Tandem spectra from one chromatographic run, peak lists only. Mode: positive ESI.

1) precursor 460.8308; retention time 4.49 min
437.3107 / 29, 423.2972 / 31, 410.2825 / 33, 409.2798 / 241, 395.2643 / 45, 381.2845 / 43, 325.2302 / 173, 324.2276 / 750, 323.2404 / 28, 312.2329 / 21, 298.2105 / 102, 296.1946 / 30, 285.1830 / 21, 280.2048 / 36, 227.1775 / 39, 217.1794 / 31, 216.1801 / 118, 215.1765 / 857, 214.1636 / 43, 213.1604 / 439, 212.1497 / 159, 211.1443 / 999, 201.1616 / 92, 199.1808 / 80, 199.1492 / 23, 197.1662 / 49, 186.1691 / 45, 185.1659 / 318, 185.1303 / 40, 184.1535 / 51, 183.1514 / 512, 159.1149 / 20, 119.1313 / 28, 118.1266 / 80

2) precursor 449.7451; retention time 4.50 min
441.1902 / 195, 411.2425 / 170, 409.2763 / 157, 344.1446 / 110, 327.1158 / 124, 325.2309 / 165, 324.2272 / 489, 302.1472 / 185, 299.1559 / 98, 298.1544 / 457, 287.2017 / 93, 271.1696 / 130, 270.1618 / 879, 269.1047 / 129, 249.1037 / 99, 247.1344 / 111, 233.1172 / 94, 227.1849 / 113, 215.1814 / 270, 211.1429 / 619, 203.1440 / 102, 202.1098 / 147, 188.0706 / 312, 187.1105 / 137, 183.1544 / 209, 173.1317 / 130, 167.1082 / 91, 159.1153 / 999, 159.0953 / 406, 157.0800 / 166, 149.1002 / 108, 147.1220 / 138, 131.0886 / 99, 130.0672 / 159, 114.1317 / 121, 105.0771 / 90

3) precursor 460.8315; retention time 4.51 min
437.3121 / 46, 423.2936 / 38, 410.2838 / 57, 409.2803 / 171, 395.2607 / 45, 381.2853 / 40, 370.1074 / 25, 338.2466 / 20, 337.1562 / 24, 326.2430 / 40, 325.2284 / 153, 324.2266 / 758, 323.2420 / 21, 308.1983 / 20, 298.2116 / 138, 296.1995 / 48, 280.2047 / 46, 216.1778 / 109, 215.1774 / 939, 214.1666 / 42, 213.1604 / 416, 212.1493 / 121, 211.1455 / 999, 201.1624 / 40, 199.1858 / 23, 197.1665 / 21, 186.1699 / 34, 185.1658 / 393, 184.1519 / 71, 183.1502 / 637, 183.1167 / 28, 159.1182 / 30, 128.1075 / 23, 118.1283 / 134

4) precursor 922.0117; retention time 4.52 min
922.0129 / 999, 920.4634 / 35, 789.9769 / 39, 708.5150 / 22, 707.4811 / 37, 706.4840 / 306, 622.4321 / 40, 621.4276 / 191, 621.3660 / 27, 593.3971 / 23, 567.2578 / 22, 565.9611 / 22, 537.3723 / 22, 536.4039 / 28, 536.3701 / 25, 522.3564 / 67, 508.3469 / 71, 433.0834 / 24, 411.2903 / 55, 410.2863 / 93, 409.2773 / 261, 409.2370 / 49, 395.2777 / 31, 381.2837 / 32, 366.2748 / 23, 332.2116 / 20, 325.2261 / 26, 324.2296 / 188, 312.2270 / 35, 298.2147 / 92, 298.0504 / 22, 212.1399 / 40, 211.1445 / 60, 185.1684 / 54, 183.1520 / 55, 148.1201 / 24

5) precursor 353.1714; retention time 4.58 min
353.1704 / 999, 307.2239 / 120, 289.2152 / 266, 288.2021 / 110, 287.1976 / 170, 275.1954 / 200, 271.2081 / 117, 269.1914 / 227, 243.2192 / 119, 233.1647 / 118, 227.1747 / 181, 215.1436 / 132, 209.1374 / 158, 207.1364 / 107, 199.1530 / 214, 193.1231 / 148, 191.1467 / 113, 187.1450 / 113, 177.1716 / 151, 175.1512 / 108, 173.1352 / 172, 171.1140 / 121, 163.1151 / 195, 161.1380 / 292, 159.1209 / 189, 149.1013 / 184, 147.1196 / 239, 145.1002 / 135, 135.0823 / 118, 134.1065 / 151, 131.0878 / 193, 123.1198 / 126, 121.1047 / 304, 114.1306 / 288, 109.1049 / 175, 105.0782 / 165

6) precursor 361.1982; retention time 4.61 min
361.1972 / 999, 341.2733 / 63, 323.1473 / 59, 301.1747 / 55, 286.1655 / 53, 275.2458 / 63, 269.0721 / 60, 261.2015 / 59, 253.9971 / 53, 249.1673 / 56, 240.0679 / 55, 231.0997 / 109, 230.1229 / 81, 223.1445 / 102, 209.1315 / 66, 201.1611 / 98, 201.1247 / 66, 199.0618 / 53, 195.0747 / 62, 185.1074 / 111, 183.0816 / 58, 175.1410 / 80, 173.1335 / 62, 159.1221 / 70, 152.0266 / 55, 149.1353 / 70, 149.0298 / 59, 148.1219 / 54, 147.0823 / 55, 135.0911 / 73, 123.1196 / 52, 121.0563 / 60, 106.0793 / 60, 105.0380 / 71, 95.0905 / 67, 95.0568 / 78

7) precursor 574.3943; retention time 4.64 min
572.0334 / 105, 539.3455 / 66, 525.3386 / 241, 440.2868 / 294, 412.3141 / 80, 409.2784 / 90, 404.1443 / 56, 351.2019 / 51, 341.2185 / 427, 325.2353 / 106, 324.2263 / 199, 305.1783 / 53, 299.1981 / 56, 287.2035 / 81, 279.1056 / 54, 277.1420 / 54, 269.1533 / 54, 259.1739 / 51, 247.1255 / 51, 245.1119 / 50, 229.1320 / 62, 228.1352 / 702, 219.0989 / 59, 217.1749 / 48, 216.1811 / 223, 215.1772 / 999, 215.1484 / 78, 211.1386 / 65, 200.1393 / 80, 197.1708 / 99, 194.1493 / 54, 190.0624 / 58, 183.1493 / 57, 162.0642 / 49, 161.1349 / 105, 118.1284 / 113

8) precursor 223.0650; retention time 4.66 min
210.0154 / 735, 209.0127 / 719, 208.0510 / 368, 207.0320 / 999, 205.0573 / 383, 191.0061 / 518, 190.1119 / 321, 188.0831 / 295, 187.0808 / 295, 181.9824 / 305, 177.1587 / 378, 167.9947 / 626, 166.9878 / 854, 165.1280 / 373, 163.0424 / 388, 161.1294 / 331, 129.0759 / 321

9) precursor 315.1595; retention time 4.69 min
315.1601 / 270, 270.1584 / 21, 269.1562 / 67, 251.1478 / 40, 241.1408 / 21, 214.0942 / 67, 213.0925 / 446, 209.1348 / 24, 201.0896 / 47, 200.0801 / 31, 199.0791 / 136, 198.0693 / 25, 197.1024 / 20, 195.1430 / 68, 188.0799 / 178, 187.0775 / 999, 186.1055 / 26, 185.1007 / 32, 180.0939 / 35, 172.0856 / 23, 171.0827 / 75, 161.0623 / 84, 159.1169 / 35, 157.0681 / 100, 153.0718 / 24, 149.1377 / 24, 149.0988 / 37, 147.0472 / 32, 145.0709 / 37, 142.0792 / 22, 135.0850 / 32, 131.0898 / 26, 119.0919 / 20

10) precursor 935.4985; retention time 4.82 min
935.4970 / 999, 697.0197 / 40, 661.2921 / 45, 660.3160 / 40, 633.2145 / 44, 542.3353 / 43, 498.1011 / 40, 485.1848 / 41, 481.2410 / 43, 463.1381 / 41, 435.1917 / 40, 431.2011 / 48, 390.0669 / 42, 387.1931 / 41, 352.1963 / 37, 350.1180 / 40, 317.1010 / 59, 296.1527 / 39, 293.2129 / 42, 287.0570 / 80, 279.1067 / 59, 270.0741 / 39, 261.2051 / 38, 249.1451 / 42, 245.1124 / 45, 241.1990 / 43, 227.1068 / 41, 207.0943 / 40, 200.1577 / 39, 191.1734 / 56, 189.1251 / 59, 179.0405 / 42, 162.0808 / 38, 159.1161 / 40, 147.0546 / 75, 129.0574 / 98

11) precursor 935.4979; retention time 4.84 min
935.5041 / 999, 901.4428 / 50, 772.3349 / 55, 598.2982 / 59, 591.3416 / 81, 586.2737 / 58, 463.2802 / 69, 453.2565 / 56, 446.2030 / 54, 430.2131 / 77, 419.2053 / 61, 388.2213 / 57, 354.1785 / 52, 354.0765 / 57, 351.1889 / 97, 344.0523 / 50, 326.1843 / 60, 317.0685 / 87, 316.1543 / 60, 311.1596 / 54, 307.1263 / 56, 299.1137 / 67, 288.1285 / 56, 268.0854 / 75, 266.1167 / 51, 249.1542 / 53, 245.1229 / 77, 241.1240 / 59, 240.1069 / 67, 228.1270 / 59, 227.1074 / 69, 186.0983 / 60, 147.0444 / 86, 133.0516 / 49, 130.0651 / 102, 110.0714 / 67

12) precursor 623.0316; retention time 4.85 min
623.0314 / 956, 559.0211 / 41, 558.0150 / 323, 541.0079 / 111, 540.0049 / 999, 478.9890 / 39, 477.9883 / 378, 475.9927 / 231, 457.9840 / 72, 455.9859 / 193, 415.9722 / 134, 413.9761 / 143, 395.9662 / 43, 393.9701 / 212, 373.9635 / 46, 353.9548 / 53, 352.9449 / 38, 351.9586 / 86, 333.9480 / 39, 331.9529 / 121, 329.9558 / 37, 291.9387 / 41, 290.9291 / 42, 289.9422 / 66, 287.9476 / 42, 269.9366 / 44, 125.9959 / 38

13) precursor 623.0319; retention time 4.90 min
623.0330 / 952, 559.0189 / 37, 558.0170 / 367, 541.0101 / 110, 540.0059 / 999, 478.9859 / 60, 477.9883 / 411, 475.9934 / 253, 457.9843 / 69, 455.9867 / 232, 415.9712 / 147, 413.9764 / 142, 411.9810 / 41, 395.9668 / 50, 393.9699 / 244, 373.9659 / 36, 353.9551 / 56, 352.9446 / 38, 351.9592 / 99, 333.9495 / 39, 331.9536 / 111, 329.9562 / 48, 291.9393 / 38, 290.9284 / 44, 289.9420 / 81, 287.9478 / 45, 269.9381 / 38

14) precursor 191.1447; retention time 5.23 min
189.1275 / 39, 162.0994 / 40, 161.0978 / 203, 155.0612 / 22, 149.1007 / 57, 148.0870 / 24, 147.0828 / 37, 146.0757 / 160, 145.0686 / 93, 135.0854 / 56, 133.1034 / 31, 133.0691 / 282, 132.0598 / 199, 131.0870 / 24, 131.0527 / 120, 129.0677 / 25, 128.0655 / 28, 122.0726 / 106, 121.0693 / 306, 115.0564 / 43, 108.0562 / 91, 107.0547 / 999, 105.0738 / 138, 103.0597 / 80

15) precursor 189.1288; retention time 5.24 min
162.1023 / 78, 161.1001 / 401, 155.0632 / 46, 149.1032 / 20, 147.0813 / 81, 146.0756 / 274, 145.0686 / 133, 144.0917 / 26, 144.0614 / 30, 143.0887 / 43, 141.0783 / 28, 135.0834 / 45, 134.0693 / 32, 133.1022 / 52, 133.0687 / 245, 132.0604 / 196, 131.0877 / 83, 131.0547 / 116, 129.0708 / 55, 128.0659 / 125, 121.0691 / 347, 119.0552 / 29, 116.0641 / 44, 109.0854 / 23, 108.0620 / 37, 107.0538 / 999, 106.0814 / 24, 105.0751 / 159, 103.0572 / 79

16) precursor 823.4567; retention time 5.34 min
456.2556 / 131, 455.2512 / 411, 372.2011 / 26, 371.1970 / 215, 370.1969 / 910, 369.2129 / 138, 343.2109 / 48, 342.2016 / 207, 328.1993 / 20, 284.1625 / 168, 267.1572 / 28, 266.1557 / 25, 261.1143 / 24, 259.1254 / 21, 258.1171 / 116, 257.1131 / 999, 256.1691 / 25, 256.1254 / 22, 201.1277 / 22, 185.0922 / 82, 167.0797 / 35, 128.0773 / 57, 102.0627 / 107

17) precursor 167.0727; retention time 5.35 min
150.0672 / 32, 149.0636 / 138, 139.0396 / 33, 137.0627 / 27, 131.0541 / 30, 124.0920 / 80, 122.0364 / 140, 121.0337 / 999, 120.0845 / 40, 111.0491 / 133, 107.0612 / 34, 105.0487 / 34, 96.0592 / 100, 95.0559 / 263

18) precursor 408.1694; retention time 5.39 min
333.1231 / 29, 317.1151 / 29, 316.1123 / 59, 315.1109 / 502, 315.0753 / 33, 313.0937 / 33, 305.0889 / 29, 297.1003 / 90, 287.0790 / 249, 279.0956 / 37, 277.0616 / 37, 269.0662 / 37, 261.0493 / 20, 260.0535 / 32, 259.0489 / 430, 241.0373 / 80, 231.0149 / 22, 227.0588 / 22, 223.0230 / 62, 217.0853 / 175, 195.1024 / 75, 168.0792 / 21, 167.0730 / 108, 150.0667 / 97, 149.0631 / 999, 122.0355 / 39, 121.0325 / 250

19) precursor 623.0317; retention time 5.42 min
623.0320 / 953, 558.0166 / 329, 541.0090 / 124, 540.0045 / 999, 478.9852 / 44, 477.9880 / 372, 475.9930 / 227, 457.9809 / 65, 455.9872 / 207, 415.9719 / 142, 413.9764 / 145, 395.9634 / 49, 393.9701 / 212, 373.9647 / 38, 353.9539 / 49, 352.9429 / 42, 351.9600 / 80, 333.9478 / 36, 331.9532 / 113, 329.9571 / 36, 291.9397 / 47, 290.9289 / 38, 289.9437 / 67, 287.9498 / 37, 269.9374 / 38

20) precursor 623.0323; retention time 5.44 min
623.0311 / 892, 559.0192 / 39, 558.0149 / 340, 541.0074 / 128, 540.0048 / 999, 478.9873 / 52, 477.9877 / 395, 475.9927 / 242, 457.9822 / 62, 455.9857 / 217, 415.9711 / 151, 413.9754 / 153, 395.9662 / 47, 393.9697 / 257, 373.9638 / 45, 371.9658 / 37, 353.9537 / 59, 352.9439 / 33, 351.9591 / 95, 349.9658 / 37, 333.9482 / 40, 331.9518 / 121, 329.9573 / 44, 311.9477 / 38, 291.9385 / 51, 290.9261 / 43, 289.9430 / 81, 287.9462 / 55, 274.9321 / 39, 269.9366 / 37, 245.9378 / 33, 125.9961 / 43

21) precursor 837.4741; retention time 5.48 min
574.2164 / 66, 507.3053 / 93, 470.2629 / 145, 469.2677 / 468, 455.2508 / 89, 437.1909 / 61, 401.2036 / 60, 385.2086 / 162, 384.2116 / 999, 383.2346 / 72, 377.1776 / 61, 371.2001 / 75, 370.1944 / 75, 369.2168 / 189, 359.1917 / 72, 357.1986 / 62, 356.2182 / 231, 349.2283 / 71, 335.2238 / 73, 291.1478 / 87, 283.1816 / 69, 272.1345 / 130, 271.1288 / 896, 270.1450 / 78, 258.1127 / 68, 257.1144 / 101, 256.1339 / 88, 254.1883 / 66, 220.1116 / 101, 195.0395 / 61, 187.1176 / 69, 184.0783 / 83, 143.0951 / 97, 142.0859 / 240, 128.0679 / 112, 102.0600 / 127

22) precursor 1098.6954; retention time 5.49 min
1098.6938 / 999, 1097.1722 / 11, 1096.6555 / 10, 999.6119 / 14, 997.6541 / 14, 997.5824 / 17, 970.6071 / 11, 622.0261 / 20, 615.8479 / 10, 543.2832 / 14, 509.3276 / 10, 505.2981 / 13, 487.2097 / 12, 455.2625 / 10, 451.2234 / 11, 433.2052 / 11, 418.1437 / 10, 411.2977 / 15, 408.1915 / 10, 379.2641 / 12, 352.1958 / 10, 349.1249 / 12, 337.2265 / 10, 330.0572 / 11, 325.1675 / 11, 325.0378 / 11, 298.2057 / 12, 291.1547 / 12, 241.0763 / 11, 229.1258 / 12, 222.0788 / 14, 215.1629 / 11, 195.0821 / 10, 184.0745 / 12, 173.1369 / 9, 113.0650 / 10

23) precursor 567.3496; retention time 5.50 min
565.3489 / 48, 535.2324 / 40, 384.2245 / 64, 383.2289 / 241, 369.2037 / 75, 367.2412 / 66, 355.2030 / 42, 341.2194 / 56, 325.2373 / 41, 324.2263 / 83, 310.1898 / 41, 283.1803 / 42, 282.1831 / 118, 272.1428 / 42, 271.1495 / 174, 270.1432 / 999, 242.1480 / 51, 233.1174 / 45, 229.1790 / 58, 228.1329 / 72, 214.1551 / 64, 211.1406 / 108, 201.1562 / 66, 197.1339 / 150, 183.1557 / 48, 173.1336 / 78, 169.1362 / 78, 169.1002 / 204, 159.1113 / 53, 155.1292 / 38, 145.1088 / 41, 142.0896 / 164, 119.0890 / 47, 114.1012 / 63, 101.0753 / 258, 99.0506 / 42

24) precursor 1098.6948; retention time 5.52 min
1098.6833 / 857, 1096.6974 / 135, 1041.2290 / 63, 759.4682 / 76, 759.3834 / 72, 755.4193 / 60, 672.3881 / 70, 555.2366 / 66, 539.2404 / 65, 442.1927 / 67, 431.2214 / 63, 429.3140 / 65, 411.1986 / 75, 370.2108 / 122, 359.1768 / 67, 320.3204 / 62, 319.3034 / 325, 318.3020 / 999, 279.1669 / 61, 276.1329 / 116, 261.1510 / 78, 257.1321 / 94, 226.1518 / 74, 214.1236 / 78, 207.1793 / 71, 196.9819 / 65, 183.1560 / 115, 181.1003 / 68, 161.0648 / 60, 151.0827 / 78, 143.0855 / 68, 137.0967 / 64, 131.0898 / 61, 123.0857 / 72, 122.1190 / 67, 101.0757 / 61

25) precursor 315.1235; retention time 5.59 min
150.0665 / 117, 149.0627 / 999, 106.0417 / 43, 105.0391 / 422

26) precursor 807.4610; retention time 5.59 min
497.2773 / 33, 457.2498 / 29, 456.2516 / 56, 455.2480 / 217, 454.2624 / 21, 442.2367 / 37, 441.2304 / 259, 372.2033 / 29, 371.1978 / 81, 370.1979 / 360, 369.2108 / 164, 358.1811 / 28, 357.1847 / 102, 356.1815 / 665, 355.2011 / 56, 354.2288 / 21, 353.2218 / 90, 342.2059 / 95, 338.1160 / 27, 337.1079 / 81, 328.1891 / 118, 314.1710 / 27, 284.1553 / 67, 268.1629 / 112, 266.1494 / 34, 258.1167 / 192, 257.1135 / 999, 243.1004 / 34, 242.1127 / 35, 199.1475 / 23, 185.0957 / 45, 169.1020 / 45, 167.0834 / 24, 128.0721 / 35, 114.0584 / 26, 102.0582 / 32

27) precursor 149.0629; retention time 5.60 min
149.0632 / 199, 142.0309 / 24, 128.0694 / 21, 121.0436 / 26, 106.0427 / 112, 105.0388 / 999, 103.0612 / 21, 97.0578 / 26

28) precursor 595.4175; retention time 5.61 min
484.2721 / 105, 409.2814 / 172, 395.2649 / 360, 383.2242 / 137, 367.2688 / 103, 340.2236 / 76, 326.2037 / 46, 324.2296 / 220, 315.1636 / 62, 311.2131 / 258, 310.2125 / 999, 309.2265 / 62, 270.1489 / 117, 269.1478 / 46, 258.1411 / 71, 256.1285 / 395, 255.1721 / 73, 245.1177 / 70, 227.1420 / 108, 216.1789 / 90, 215.1783 / 222, 214.1249 / 48, 213.1591 / 58, 211.1459 / 347, 203.1713 / 61, 202.1576 / 58, 201.1600 / 341, 198.1306 / 125, 197.1299 / 863, 187.0751 / 124, 183.1501 / 288, 177.1257 / 51, 169.1363 / 383, 142.0927 / 108, 133.1030 / 54, 114.0967 / 67

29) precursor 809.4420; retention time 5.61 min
456.2634 / 73, 455.2465 / 210, 442.2411 / 137, 441.2346 / 413, 440.2466 / 316, 423.2775 / 54, 381.1250 / 59, 371.1972 / 110, 370.2001 / 231, 369.2114 / 210, 357.1875 / 150, 356.1794 / 881, 355.1985 / 607, 353.2104 / 61, 341.2198 / 59, 337.1014 / 107, 328.1837 / 178, 327.2111 / 65, 313.1751 / 62, 284.1639 / 167, 283.1774 / 55, 271.1392 / 55, 268.1614 / 172, 258.1139 / 140, 257.1135 / 999, 256.1300 / 320, 243.0960 / 94, 242.1146 / 322, 191.1065 / 53, 184.0730 / 157, 165.0970 / 56, 150.0659 / 54, 147.1218 / 58, 128.0790 / 80, 102.0625 / 54, 101.0793 / 94

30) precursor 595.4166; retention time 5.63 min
499.2728 / 67, 484.2762 / 55, 410.2816 / 67, 409.2740 / 162, 395.2628 / 297, 384.1982 / 51, 370.1982 / 65, 367.2702 / 77, 360.2916 / 54, 341.2203 / 52, 340.2166 / 82, 325.2289 / 135, 324.2247 / 492, 311.2206 / 133, 310.2118 / 911, 296.1964 / 141, 270.1460 / 151, 256.1258 / 54, 241.1112 / 96, 227.1348 / 118, 227.1056 / 69, 216.1795 / 84, 215.1718 / 142, 212.1495 / 70, 211.1456 / 999, 209.1286 / 49, 201.1602 / 304, 199.1806 / 60, 198.1347 / 91, 197.1301 / 564, 187.0752 / 66, 183.1510 / 424, 169.1334 / 173, 128.0747 / 75, 102.0590 / 84, 101.0775 / 114

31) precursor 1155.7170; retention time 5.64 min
1155.7218 / 999, 1087.9973 / 37, 874.4449 / 44, 779.4009 / 41, 716.4304 / 44, 638.3834 / 53, 567.3439 / 37, 553.3264 / 68, 551.3165 / 50, 540.2897 / 59, 499.2566 / 81, 498.2547 / 49, 471.2639 / 37, 455.2657 / 42, 429.2065 / 39, 423.1982 / 47, 410.1954 / 36, 387.2092 / 45, 385.1830 / 44, 376.1709 / 38, 351.2161 / 51, 302.2216 / 39, 271.1737 / 66, 257.1296 / 40, 250.0768 / 36, 240.0942 / 52, 230.1167 / 50, 213.1037 / 46, 185.1279 / 45, 183.1552 / 80, 179.1082 / 41, 175.1165 / 70, 166.0905 / 41, 120.0832 / 83, 119.0921 / 47, 115.0957 / 44

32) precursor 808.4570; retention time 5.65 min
806.5347 / 39, 469.2704 / 39, 455.2459 / 116, 442.2570 / 32, 441.2415 / 169, 440.2468 / 451, 399.3315 / 36, 393.2424 / 32, 384.2025 / 39, 371.1941 / 36, 370.1943 / 200, 369.2111 / 121, 356.1957 / 281, 355.1961 / 999, 353.2169 / 30, 337.1159 / 30, 328.2013 / 40, 327.2028 / 35, 299.1603 / 30, 295.1979 / 39, 284.1609 / 114, 272.1294 / 45, 271.1275 / 125, 270.1371 / 37, 268.1718 / 45, 266.1562 / 48, 257.1322 / 248, 257.1145 / 248, 256.1286 / 830, 242.1156 / 43, 228.1353 / 46, 221.1166 / 36, 184.0818 / 35, 183.1133 / 32, 145.1092 / 36, 128.0746 / 40

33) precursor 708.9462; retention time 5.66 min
693.4367 / 74, 692.4370 / 102, 678.4164 / 66, 470.2670 / 60, 469.2679 / 240, 455.2569 / 113, 454.2630 / 129, 441.2504 / 108, 440.2491 / 565, 410.2866 / 124, 409.2791 / 648, 395.2649 / 74, 385.2140 / 97, 384.2112 / 312, 371.1976 / 59, 370.1986 / 302, 369.2117 / 999, 356.2020 / 152, 355.1968 / 828, 341.2220 / 70, 325.2309 / 79, 324.2286 / 311, 310.2087 / 76, 285.1617 / 86, 284.1596 / 394, 272.1357 / 78, 271.1281 / 601, 257.1242 / 130, 256.1306 / 978, 215.1798 / 62, 211.1440 / 130, 201.1611 / 264, 187.1454 / 81, 184.0746 / 76, 173.1297 / 67, 128.0751 / 120

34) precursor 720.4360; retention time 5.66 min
632.4261 / 155, 631.4158 / 358, 618.4025 / 178, 617.4061 / 293, 604.3860 / 157, 603.3841 / 186, 470.2627 / 284, 469.2656 / 371, 456.2531 / 163, 455.2484 / 457, 454.2679 / 319, 441.2506 / 330, 440.2478 / 678, 409.2737 / 322, 385.2136 / 270, 384.2141 / 761, 371.1930 / 158, 370.1974 / 617, 369.2109 / 787, 356.2174 / 200, 356.1965 / 192, 355.1950 / 927, 353.2101 / 156, 324.2282 / 305, 272.1304 / 232, 271.1289 / 999, 270.1426 / 148, 257.1111 / 518, 256.1274 / 744, 215.1762 / 185, 211.1424 / 130, 201.1585 / 563, 187.1467 / 342, 184.0769 / 169, 173.1290 / 169, 128.0765 / 220

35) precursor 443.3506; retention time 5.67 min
443.3487 / 491, 425.3393 / 236, 400.3262 / 186, 399.3245 / 999, 381.3132 / 429, 287.1995 / 607, 285.1843 / 350, 273.1855 / 211, 269.1887 / 257, 253.1954 / 192, 239.1810 / 165, 219.2134 / 163, 215.1451 / 184, 211.1496 / 226, 191.1099 / 630, 189.1267 / 239, 187.1489 / 180, 185.1349 / 174, 175.1137 / 780, 173.1369 / 242, 173.0982 / 297, 171.1166 / 195, 161.1356 / 351, 161.0985 / 312, 159.1191 / 359, 157.1044 / 324, 149.1374 / 274, 147.1204 / 472, 145.1043 / 194, 143.0897 / 198, 135.1205 / 265, 133.1036 / 399, 121.1048 / 307, 109.1053 / 183, 107.0903 / 275, 95.0915 / 212

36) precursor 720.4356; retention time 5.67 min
631.4151 / 280, 617.3972 / 220, 603.3817 / 389, 470.2765 / 240, 469.2635 / 725, 456.2531 / 366, 455.2553 / 575, 454.2644 / 254, 441.2381 / 361, 409.2867 / 321, 385.2128 / 316, 384.2132 / 736, 383.2297 / 412, 371.2063 / 197, 370.1978 / 607, 369.2122 / 760, 356.1847 / 492, 355.2004 / 160, 342.1974 / 263, 341.1870 / 150, 328.1752 / 146, 325.2315 / 137, 324.2296 / 374, 310.2088 / 136, 284.1622 / 154, 271.1286 / 999, 270.1433 / 291, 257.1157 / 632, 256.1295 / 280, 243.0996 / 158, 215.1754 / 272, 201.1655 / 272, 187.1425 / 387, 184.0738 / 132, 173.1320 / 173, 142.0873 / 180

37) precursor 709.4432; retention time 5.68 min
692.4378 / 127, 470.2714 / 108, 469.2640 / 286, 456.2458 / 98, 455.2527 / 477, 442.2393 / 92, 441.2434 / 93, 440.2465 / 268, 410.2834 / 218, 409.2790 / 635, 395.2645 / 130, 385.2144 / 121, 384.2121 / 432, 371.1984 / 155, 370.1983 / 786, 369.2113 / 782, 356.2016 / 136, 355.1944 / 268, 342.1996 / 123, 341.1788 / 140, 324.2278 / 494, 310.2130 / 100, 284.1574 / 290, 272.1306 / 127, 271.1282 / 999, 266.1421 / 84, 257.1120 / 518, 256.1277 / 510, 211.1459 / 222, 201.1606 / 228, 187.1463 / 172, 185.0816 / 81, 184.0744 / 420, 183.1489 / 132, 142.0893 / 112, 102.0595 / 79

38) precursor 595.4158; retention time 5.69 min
593.8471 / 60, 485.2588 / 23, 410.2847 / 83, 409.2802 / 295, 395.2845 / 41, 395.2561 / 24, 382.2877 / 23, 381.2807 / 56, 368.2611 / 22, 353.1604 / 25, 342.1937 / 23, 340.2555 / 27, 325.2315 / 201, 324.2267 / 728, 324.1663 / 25, 323.2413 / 25, 311.2186 / 54, 310.2153 / 142, 296.1953 / 26, 278.2208 / 25, 257.1105 / 31, 255.1730 / 25, 227.1385 / 64, 212.1485 / 133, 211.1461 / 999, 201.1618 / 71, 199.1840 / 33, 197.1313 / 64, 187.1459 / 225, 184.1548 / 68, 183.1504 / 523, 175.1203 / 21, 169.1370 / 38, 147.0780 / 23

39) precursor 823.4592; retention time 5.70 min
482.2955 / 22, 470.2693 / 70, 469.2615 / 245, 457.2546 / 25, 456.2542 / 129, 455.2483 / 585, 454.2722 / 22, 385.2119 / 82, 384.2119 / 463, 371.2003 / 219, 370.1978 / 999, 369.2104 / 228, 356.2156 / 75, 354.2183 / 24, 353.2166 / 58, 343.2049 / 26, 342.2010 / 228, 341.2176 / 24, 290.1846 / 23, 284.1649 / 133, 272.1324 / 160, 271.1318 / 570, 270.1481 / 21, 268.1643 / 65, 266.1531 / 53, 258.1148 / 150, 257.1142 / 921, 256.1329 / 28, 243.1356 / 40, 199.1442 / 26, 184.0735 / 70, 169.0989 / 51, 167.0817 / 37, 142.0896 / 77, 128.0777 / 48, 102.0606 / 102

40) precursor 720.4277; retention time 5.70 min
692.4376 / 50, 645.4263 / 50, 631.4128 / 49, 618.4046 / 189, 617.3984 / 459, 469.2592 / 62, 468.2857 / 47, 456.2487 / 187, 455.2498 / 944, 441.2319 / 86, 410.2769 / 110, 409.2786 / 180, 385.2240 / 53, 384.2149 / 135, 383.2257 / 101, 371.2011 / 260, 370.1971 / 999, 369.2078 / 200, 356.1815 / 99, 343.2052 / 61, 342.2026 / 174, 324.2257 / 227, 284.1574 / 131, 272.1360 / 60, 271.1281 / 284, 270.1460 / 102, 266.1550 / 57, 258.1173 / 105, 257.1142 / 689, 256.1245 / 72, 215.1766 / 117, 201.1621 / 222, 188.1520 / 59, 187.1445 / 287, 184.0756 / 248, 128.0753 / 51

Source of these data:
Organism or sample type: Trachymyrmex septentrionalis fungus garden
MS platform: maXis
Material: fungus garden
Time: day 4
Treatment: Trichoderma sp. JKS1884
Extract: dichloromethane:methanol 2:1
Data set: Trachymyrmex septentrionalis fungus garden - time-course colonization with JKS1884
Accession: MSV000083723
